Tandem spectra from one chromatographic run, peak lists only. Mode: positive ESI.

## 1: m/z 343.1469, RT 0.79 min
105.0336,23.4 105.9990,5.1 106.8899,1.0 163.0173,5.3 163.0723,100.0 164.0801,10.9 165.0818,3.5 207.1222,3.3 220.9408,2.9 221.1059,3.3 285.0289,2.7 285.0688,1.8 307.1930,1.4 319.0524,1.7 331.2044,1.4 332.9754,3.3 337.1057,2.3 337.2063,3.7 341.1880,2.7

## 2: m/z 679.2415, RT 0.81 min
155.9177,1.4 233.0632,1.3 234.0689,1.2 296.1035,1.2 316.9509,1.5 335.1732,1.4 337.1041,45.8 338.0527,1.1 338.1099,11.6 338.9575,1.2 339.1190,1.7 363.2151,1.1 364.1491,2.0 364.9913,2.6 365.1323,100.0 366.0231,2.2 366.0823,1.5 366.1396,30.1 367.1326,4.5 443.0468,1.4 512.1340,1.2 573.0185,1.3

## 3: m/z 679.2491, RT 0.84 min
76.0771,1.4 139.9593,1.2 164.9117,1.1 188.9880,1.6 318.0248,1.1 336.9329,1.1 337.1023,59.2 338.1090,15.1 339.1079,1.7 363.1194,1.5 363.7998,1.1 364.3100,1.7 365.0282,2.8 365.1360,100.0 366.0822,3.0 366.1376,25.4 367.0758,1.1 367.1364,2.3 367.1952,1.3 401.1752,1.2 432.0370,1.1 440.9260,1.3

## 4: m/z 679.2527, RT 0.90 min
233.0768,1.7 244.0963,1.7 331.1487,1.1 336.9618,1.4 337.1031,51.9 337.9895,1.0 338.1028,8.8 339.0348,1.0 339.1133,1.9 340.2561,1.2 365.0099,1.6 365.1335,100.0 365.1909,1.0 366.1364,19.8 367.1016,1.9 367.1453,3.5 409.6572,1.4 417.1019,1.1 469.1256,1.2 482.3265,1.1 533.9498,1.0 677.1698,1.1

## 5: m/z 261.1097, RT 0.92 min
105.0151,1.9 129.0848,5.1 159.1183,6.2 162.9955,2.4 163.0818,2.6 171.0725,1.9 197.0166,1.7 221.1387,2.4 233.0708,4.4 235.0265,3.2 237.0609,2.9 237.9756,3.3 242.1516,4.5 243.1974,3.0 251.0726,3.3 252.0811,3.4 261.1082,100.0

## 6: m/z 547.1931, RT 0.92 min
128.1217,1.2 175.0352,1.7 205.0371,1.7 233.0453,3.2 233.0769,15.9 234.0810,3.8 252.9533,1.9 283.0448,2.0 337.0002,2.7 337.1061,100.0 338.0359,1.9 338.1062,20.8 339.1115,4.2 358.9449,2.3 365.1410,1.8 407.0473,2.2 413.2725,1.9 503.2622,1.1 507.0342,1.4 530.1746,1.7

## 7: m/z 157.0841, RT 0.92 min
97.0618,18.4 110.1056,12.0 111.0813,11.5 125.0197,8.9 157.0829,100.0

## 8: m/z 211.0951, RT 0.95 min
105.0339,39.2 123.0426,12.7 149.0556,100.0 149.0832,15.1 149.1907,3.2 192.0990,7.4 195.1295,11.1 211.0914,57.1

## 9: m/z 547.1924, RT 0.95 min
207.0251,2.6 230.0798,1.7 233.0261,2.3 233.0740,11.1 234.0726,3.7 235.8004,1.6 238.9990,1.6 251.1123,1.7 283.0051,1.9 319.2345,1.6 335.1745,2.5 336.9711,1.9 337.0312,6.5 337.1013,100.0 337.9999,2.0 338.0954,20.1 338.1111,20.8 339.1091,5.2 365.1116,1.6 365.1394,2.0 387.0120,1.7 409.0850,1.5

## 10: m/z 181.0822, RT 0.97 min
90.9458,39.8 96.9720,27.7 137.0979,11.7 151.0829,17.5 159.9707,21.9 177.9716,5.3 181.0825,100.0

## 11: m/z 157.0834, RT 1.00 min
157.0863,100.0

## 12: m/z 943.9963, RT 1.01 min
155.0545,5.7 337.1148,5.7 359.0864,4.9 422.9168,5.2 424.4894,6.8 456.5096,4.1 462.9167,6.1 476.7860,9.9 481.4919,6.9 489.0425,4.5 532.0012,4.8 533.1476,4.1 541.8035,4.8 635.2875,8.2 644.2410,5.0 657.8820,4.6 718.9183,7.6 767.1768,4.6 772.5087,5.4 838.4748,5.2 925.1463,6.9 943.9918,100.0

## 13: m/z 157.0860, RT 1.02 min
139.0836,8.6 139.1107,15.6 150.9919,14.4 157.0835,100.0

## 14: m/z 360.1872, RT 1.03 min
105.0356,31.2 106.0298,10.1 157.0842,7.1 163.0024,6.6 163.0762,100.0 164.0722,13.7 196.9804,10.4 199.0916,11.5 233.0831,10.1 238.0765,12.6 271.1145,13.1 273.2489,4.1 289.1790,5.8 301.0412,10.4 331.2129,11.0 343.1597,13.4

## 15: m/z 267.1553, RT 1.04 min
161.1377,37.2 163.0074,48.9 167.0703,47.7 171.1065,33.7 192.1166,51.1 213.1272,44.2 249.1455,100.0 257.1591,61.6

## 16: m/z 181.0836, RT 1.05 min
109.1034,68.9 131.9617,36.5 133.1000,73.0 141.9566,51.3 159.9569,100.0 162.0493,70.2 163.1241,59.4 165.0997,94.6 171.0529,98.6 173.0424,37.8

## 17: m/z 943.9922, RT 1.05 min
170.9814,3.9 229.8653,3.2 320.9155,3.5 330.9692,5.9 333.2032,5.0 368.4545,6.0 549.9564,7.0 572.9685,3.8 599.0306,3.0 619.3267,3.0 629.0244,6.5 638.5384,6.0 659.8471,3.6 665.1704,7.4 695.1346,3.6 730.1049,4.1 773.8192,4.4 789.0125,3.9 790.0100,3.8 804.9821,4.1 902.0032,3.9 943.9919,100.0

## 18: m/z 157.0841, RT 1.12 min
97.0612,15.7 110.0954,26.9 139.0709,16.0 139.1033,12.6 157.0831,100.0

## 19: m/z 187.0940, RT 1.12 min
120.9582,19.5 141.0968,22.9 159.9531,19.2 169.0769,14.3 187.0923,100.0

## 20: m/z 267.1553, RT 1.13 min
95.0878,20.1 105.0104,19.8 112.1156,10.8 168.0604,17.1 169.0253,4.8 183.1712,9.6 197.1458,18.0 205.0176,12.6 213.0747,13.5 215.0081,14.7 230.0908,14.4 231.0474,11.7 243.0218,12.3 243.9790,20.4 245.0724,8.1 248.2210,12.3 250.1518,11.4 251.1216,15.3 256.0690,11.7 263.0617,13.2 267.1567,100.0

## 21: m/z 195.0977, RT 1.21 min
99.0443,13.3 179.1010,12.7 195.0961,100.0

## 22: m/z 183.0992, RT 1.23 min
81.0698,2.6 95.0781,2.8 105.0335,2.3 123.1196,1.7 125.0600,3.3 141.9649,2.2 154.0281,2.1 159.9712,14.2 164.0592,2.9 165.0892,3.2 165.1064,2.1 167.0717,2.3 183.0991,100.0

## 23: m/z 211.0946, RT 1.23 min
105.0011,17.4 105.0329,93.3 133.0868,18.1 143.9918,12.4 148.9866,19.1 149.0286,41.1 149.0605,100.0 150.0634,33.1 150.8483,5.0 167.0750,14.7 197.0081,16.1

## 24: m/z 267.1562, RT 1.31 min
95.0891,89.9 136.0728,100.0 191.0564,60.9 222.0866,78.3

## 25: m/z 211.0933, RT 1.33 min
105.0072,21.8 105.0338,29.2 142.1188,12.8 149.0241,11.0 149.0596,100.0 150.0510,14.0 150.1557,3.9 186.9664,17.3 193.0700,14.3 200.0245,9.9 211.0915,76.1

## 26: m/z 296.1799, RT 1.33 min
181.0875,14.0 183.1001,100.0 184.0985,8.1 197.0208,12.4 199.0537,4.1 215.0307,6.7 233.0599,8.5 235.0996,9.1 237.2116,4.9 257.2217,11.2 257.2546,9.3 259.1699,9.9 273.0116,13.0 273.0385,9.9 273.9443,10.3 277.2191,8.1 280.2429,12.2

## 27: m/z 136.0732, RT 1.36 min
136.0120,11.9 136.0283,13.4 136.0717,100.0 136.3651,4.0

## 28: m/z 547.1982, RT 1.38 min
163.0275,3.4 188.0766,2.8 215.0267,4.0 229.0472,2.8 233.0755,12.0 235.7680,2.7 247.9378,2.6 257.1049,3.0 257.1454,2.7 283.0441,3.0 308.2624,3.8 310.0161,3.3 335.2019,2.9 336.8151,3.3 336.9727,4.1 337.1067,100.0 338.0512,6.3 338.0987,18.3 343.1270,3.0 365.1288,2.8 366.1204,3.4 391.0508,3.2

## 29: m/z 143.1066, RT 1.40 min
83.0740,6.6 97.1034,9.9 107.0769,15.4 125.0475,5.2 125.0979,38.1 126.0806,2.3 131.9650,6.9 143.1048,100.0

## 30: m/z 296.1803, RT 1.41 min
101.0250,10.0 105.0369,9.5 123.0509,9.5 137.0991,5.4 147.1183,5.7 153.1295,7.4 180.0632,5.0 183.0115,6.8 183.0501,11.1 183.0971,100.0 184.1010,18.6 213.1853,6.3 231.0357,9.5 279.2384,3.3

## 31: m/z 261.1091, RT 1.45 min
144.1134,9.9 179.0057,5.9 193.1062,8.1 209.1094,11.3 243.0341,10.9 252.9004,4.3 259.0860,4.3 261.1054,100.0

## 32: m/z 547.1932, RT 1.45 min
143.0999,2.1 205.0811,2.2 233.0418,4.0 233.0755,23.3 234.9991,2.5 261.1157,2.4 267.1607,2.2 299.0613,3.7 315.0888,2.6 331.0664,3.5 337.0039,2.9 337.0428,8.7 337.1022,100.0 338.0333,2.9 338.1059,14.8 339.0771,3.0 339.1068,3.9 407.0555,2.5 408.0403,2.5 412.1020,2.7 473.1461,2.8 482.2176,2.0

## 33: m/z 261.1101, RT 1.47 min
179.1398,10.8 191.0608,5.4 243.0352,6.1 261.1087,100.0

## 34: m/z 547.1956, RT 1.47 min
105.0285,2.9 233.0717,22.9 234.0495,3.0 234.0869,2.4 261.1158,2.3 283.0003,1.8 335.1912,3.8 336.6788,2.6 337.0147,6.7 337.1032,100.0 338.0533,4.9 338.1101,24.9 339.1035,5.8 353.1754,2.4 376.1637,1.9 377.1266,2.2 387.2003,2.1 387.2449,2.2 435.0129,2.6 474.1729,2.0 508.9737,3.1 545.2817,2.1

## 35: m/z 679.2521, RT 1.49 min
163.0771,1.5 283.0334,2.3 299.1651,1.3 316.9819,1.8 336.9908,1.7 337.1028,63.4 338.0031,1.3 338.1064,15.0 339.0708,1.5 339.1064,2.9 354.9810,1.4 355.1078,1.6 365.1329,100.0 366.1378,19.6 367.0728,2.3 367.1353,5.2 395.1411,1.5 405.9241,2.0 423.1265,1.3 427.0954,1.6 445.0162,1.6 594.7974,2.1

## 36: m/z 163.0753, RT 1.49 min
105.0369,100.0

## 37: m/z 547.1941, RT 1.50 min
163.0698,2.3 233.0800,13.2 234.0836,4.8 269.1286,1.9 276.9941,2.0 285.0831,1.7 303.1047,1.7 319.1649,2.4 335.2155,1.6 336.9567,2.5 337.0212,3.4 337.1042,100.0 338.0615,2.4 338.1062,28.6 339.0970,1.6 339.1145,1.7 365.1281,1.6 389.0324,1.8 389.2308,2.0 400.9960,2.5 407.0573,5.0 539.1390,3.0

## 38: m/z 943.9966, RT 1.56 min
233.0761,69.4 361.9493,96.8 383.0934,71.0 399.1809,61.3 413.9099,66.1 438.0950,100.0 579.9755,56.5 591.1113,58.1 677.9680,53.2 922.0478,21.0 941.1133,71.0

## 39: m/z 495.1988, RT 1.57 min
85.0206,3.4 181.0844,3.7 202.0791,2.5 267.1047,3.2 269.0729,1.9 277.1100,4.3 285.0700,5.1 301.0351,4.5 335.1816,2.1 336.9554,2.8 337.0182,11.6 337.1056,100.0 338.1063,19.1 342.1905,2.0 359.1104,3.9 366.1458,2.5 446.0024,2.5 477.2535,3.6 483.9886,2.9

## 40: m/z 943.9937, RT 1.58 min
230.0267,7.9 267.1501,5.4 337.0828,5.5 342.9274,5.4 351.0689,4.8 378.9424,6.1 397.0213,3.1 411.0424,2.5 475.1009,3.5 490.0954,5.8 495.0637,2.6 561.9929,2.6 565.9375,6.5 595.0271,4.4 628.9604,5.0 661.3387,5.0 662.4547,5.7 723.2243,7.7 789.8561,5.6 901.9693,2.7 942.4446,5.5 943.9963,100.0

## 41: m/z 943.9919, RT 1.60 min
188.9873,8.8 197.0116,13.1 233.0755,9.0 235.0291,11.0 253.0209,8.4 411.9267,5.3 413.0135,8.2 415.0832,8.8 590.8212,11.8 592.0948,8.6 603.0928,6.3 663.3581,23.9 689.1562,8.8 715.1943,8.4 736.9987,10.2 772.0034,6.5 780.9171,7.8 784.1275,8.6 902.0233,6.3 940.9847,10.0 941.4827,6.9 943.9952,100.0

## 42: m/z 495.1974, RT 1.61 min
181.0883,4.5 206.0369,1.7 222.0605,2.7 229.0196,2.3 247.0413,1.9 317.1043,3.2 321.0704,2.4 336.9847,3.1 337.0208,11.6 337.1067,100.0 338.1081,22.2 338.7930,1.3 340.3256,1.0 341.0031,2.5 355.0992,1.4 366.1286,3.2 366.1650,3.3 421.0458,2.6 451.2710,1.4 460.1516,2.3 493.2707,1.7

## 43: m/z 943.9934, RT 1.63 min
228.0468,3.3 303.0878,12.0 387.9911,9.6 399.1013,6.9 447.1018,7.1 528.3344,7.4 586.9420,5.3 601.9155,6.0 632.1853,6.7 684.9575,7.6 754.8584,4.2 902.0177,6.9 943.9996,100.0

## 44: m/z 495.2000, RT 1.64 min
132.0521,4.2 178.0773,5.5 229.0386,5.4 233.0872,8.1 252.8164,4.2 265.1544,5.4 336.8419,2.9 337.0390,11.4 337.1040,100.0 338.0521,4.7 338.0862,9.6 338.1159,15.7 339.1105,3.7 340.1067,2.2 340.3660,2.2 344.3047,1.3 365.1358,8.1 407.0172,6.3 447.0571,4.0 449.0684,3.7 476.2769,4.2 480.1424,3.5

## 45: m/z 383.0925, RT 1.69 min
95.0762,91.0 105.0255,13.5 105.0556,12.4 143.9914,41.6 185.0516,65.2 195.0578,53.9 221.0488,100.0 247.0360,43.8 261.1051,30.3 265.1432,77.5 311.1562,20.2 313.2353,24.7 325.0593,37.1 329.2062,50.5 332.7697,39.3 350.2218,49.4 356.1982,50.5 366.1016,21.3 381.1231,57.3 381.2365,18.0

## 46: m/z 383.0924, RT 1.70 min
127.0357,12.0 183.0799,9.8 221.0416,14.4 226.0996,14.7 234.0530,12.8 241.1543,11.2 249.0584,9.8 271.0387,13.9 273.7004,5.5 296.1781,10.6 331.1396,12.3 331.2034,17.2 332.2273,13.6 337.0959,18.0 352.1318,12.8 359.0902,8.7 361.0382,14.7 361.1330,10.4 381.1436,8.4 383.0953,100.0

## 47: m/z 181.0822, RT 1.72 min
105.0371,11.1 159.9337,8.0 181.0825,100.0

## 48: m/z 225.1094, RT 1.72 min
178.0965,85.2 181.0057,88.5 183.0986,81.9 207.1117,86.9 219.0628,68.8 220.2202,90.2 221.0116,100.0

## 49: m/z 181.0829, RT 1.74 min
139.0336,21.6 141.9537,100.0 157.9709,53.0 163.0664,86.3

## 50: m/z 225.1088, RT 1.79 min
131.9728,19.2 153.0760,11.5 172.0946,13.8 193.1566,5.1 207.1010,9.2 207.1378,10.2 209.1514,14.1 216.9622,9.5 225.1075,100.0

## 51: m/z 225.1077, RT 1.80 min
163.0300,21.2 177.9888,9.8 189.0875,19.6 225.1097,100.0

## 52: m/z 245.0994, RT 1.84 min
167.1085,83.4 170.0433,100.0 182.9979,29.2 198.0546,93.7 201.0453,35.4

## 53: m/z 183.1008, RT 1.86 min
85.0630,6.5 87.9443,5.1 93.0635,10.4 95.0868,5.6 97.9613,5.3 113.9498,4.9 123.0482,3.8 123.0787,7.3 124.0783,4.9 155.0849,6.4 159.9622,3.4 164.0739,6.0 165.0497,6.0 165.0885,15.2 166.0922,4.9 183.0989,100.0

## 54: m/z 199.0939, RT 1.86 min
139.0756,75.0 159.1417,100.0 181.0946,95.1 181.1216,60.0 182.0844,85.0

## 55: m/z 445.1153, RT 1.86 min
163.0727,14.5 213.1309,14.1 233.0256,31.7 233.0766,100.0 233.7620,4.8 234.0774,30.7 265.1180,20.7 269.0947,12.4 274.9791,7.9 286.0638,9.7 287.0538,6.2 291.0702,7.2 292.0986,9.3 313.1046,25.2 331.0311,3.8 334.3451,11.0 337.1047,6.9 399.0842,22.4 443.1833,10.0 443.3111,18.6

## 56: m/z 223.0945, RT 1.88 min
99.0321,4.8 205.0849,2.3 206.0819,5.3 216.9709,4.1 223.0913,100.0

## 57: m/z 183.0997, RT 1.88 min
95.0822,8.0 97.9665,6.6 100.0492,10.8 109.1106,6.6 115.9766,6.9 123.0840,6.4 125.0496,4.3 141.0941,5.0 141.9597,5.9 155.0560,11.1 159.9717,5.8 165.0922,18.6 177.9880,8.8 183.0985,100.0

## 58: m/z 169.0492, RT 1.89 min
97.9933,66.6 122.0812,73.6 124.0467,42.5 141.0160,65.5 141.0556,100.0 165.0674,54.0

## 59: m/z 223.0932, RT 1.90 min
112.9582,1.3 121.1062,2.1 151.1118,1.8 157.0826,0.6 169.1082,2.3 183.9320,2.1 200.1353,2.0 205.0259,1.5 205.0801,1.8 207.1392,1.5 207.9887,2.0 213.9704,1.5 223.0930,100.0

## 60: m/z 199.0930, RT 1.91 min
95.0455,6.7 97.0638,8.4 115.0783,8.1 117.0655,9.7 123.0432,6.6 124.0749,9.7 127.0801,9.7 135.1140,10.1 141.0788,6.6 153.0894,7.0 162.8755,3.7 163.1473,8.7 165.0889,11.0 176.9672,6.1 181.0744,10.0 181.1552,6.1 182.9541,7.4 199.0916,100.0

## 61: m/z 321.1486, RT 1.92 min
111.0378,15.8 167.0765,16.2 259.0977,23.9 267.1824,14.3 287.0953,20.5 300.1338,20.5 302.8422,15.4 303.0833,26.6 303.1403,100.0 313.0940,21.6 319.2209,18.9

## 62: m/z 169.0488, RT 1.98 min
99.0375,0.7 100.0200,2.2 109.0269,8.5 111.0071,3.1 111.0481,2.7 114.0590,0.6 123.1171,2.8 125.1010,1.9 126.0171,4.2 141.0128,2.7 141.0587,10.8 151.0810,3.1 169.0463,100.0

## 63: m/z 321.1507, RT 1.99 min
105.0253,14.5 132.1049,13.3 197.0821,12.1 251.0773,9.7 256.1287,13.8 303.0489,10.4 303.1331,38.7 303.1915,10.7 304.1461,15.5 319.0936,8.2 319.1478,12.6 319.1695,14.0 319.1951,8.7 319.2582,12.1 321.1497,100.0

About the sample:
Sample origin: Homo sapiens
Acquired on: maXis
Study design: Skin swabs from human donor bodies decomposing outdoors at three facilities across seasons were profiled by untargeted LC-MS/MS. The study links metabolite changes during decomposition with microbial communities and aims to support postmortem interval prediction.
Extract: 80% methanol
Method: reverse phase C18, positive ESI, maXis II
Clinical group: deceased
Material: skin swab
Treatment: decomposition of donor body outdoors
Title: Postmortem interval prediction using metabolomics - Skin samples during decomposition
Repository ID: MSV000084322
